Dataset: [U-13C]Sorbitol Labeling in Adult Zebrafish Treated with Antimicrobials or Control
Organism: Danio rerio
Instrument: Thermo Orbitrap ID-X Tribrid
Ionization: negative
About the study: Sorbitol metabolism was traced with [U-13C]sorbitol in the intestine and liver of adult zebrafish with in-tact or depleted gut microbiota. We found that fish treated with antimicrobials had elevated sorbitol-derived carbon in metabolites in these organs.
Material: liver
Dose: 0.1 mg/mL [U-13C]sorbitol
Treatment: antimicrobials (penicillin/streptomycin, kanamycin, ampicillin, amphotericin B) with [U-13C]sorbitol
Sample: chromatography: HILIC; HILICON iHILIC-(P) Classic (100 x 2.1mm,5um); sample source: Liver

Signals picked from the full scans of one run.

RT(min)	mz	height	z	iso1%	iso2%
8.10	135.030	4.4e5	1	2	-
8.10	123.902	1.2e5	-	-	-
8.12	135.030	4.5e5	-	-	-
8.14	74.025	1.2e5	-	-	-
8.15	316.118	2.6e5	1	5	1
8.17	118.051	1.6e6	1	4	-
8.18	74.025	1.3e5	1	1	-
8.19	123.902	1.5e5	-	-	-
8.20	112.986	3.3e5	-	-	-
8.27	119.035	5.2e5	1	2	-
8.28	203.056	3.3e6	1	9	-
8.28	124.008	1.7e5	-	-	-
8.29	167.021	2.1e5	1	3	-
8.29	99.009	1.2e5	1	2	-
8.31	141.017	5.8e5	1	1	-
8.31	112.986	3.2e5	-	-	-
8.31	248.042	1.4e5	1	4	-
8.32	124.008	1.9e6	-	-	-
8.34	126.004	2.1e5	-	-	-
8.34	79.958	1.4e5	-	-	-
8.42	79.958	5.3e5	-	-	-
8.43	124.008	1.8e7	1	0	-
8.45	124.008	2.2e7	1	0	5
8.45	125.011	4.9e5	-	-	-
8.46	249.023	2.8e6	1	1	7
8.46	79.958	6.1e5	-	-	-
8.48	124.008	2.1e7	1	0	-
8.50	124.007	1.8e7	-	-	-
8.50	79.957	5.0e5	-	-	-
8.53	124.007	1.3e7	1	2	-
8.54	79.958	3.4e5	-	-	-
8.65	119.035	5.0e5	-	-	-
8.65	112.986	3.5e5	1	1	-
8.65	154.063	1.8e5	-	-	-
8.66	124.008	4.0e6	1	2	-
8.68	141.017	6.0e5	-	-	-
8.71	119.035	5.9e5	-	-	-
8.73	112.986	3.6e5	-	-	-
8.77	154.063	2.3e5	-	-	-
8.78	123.902	1.4e5	-	-	-
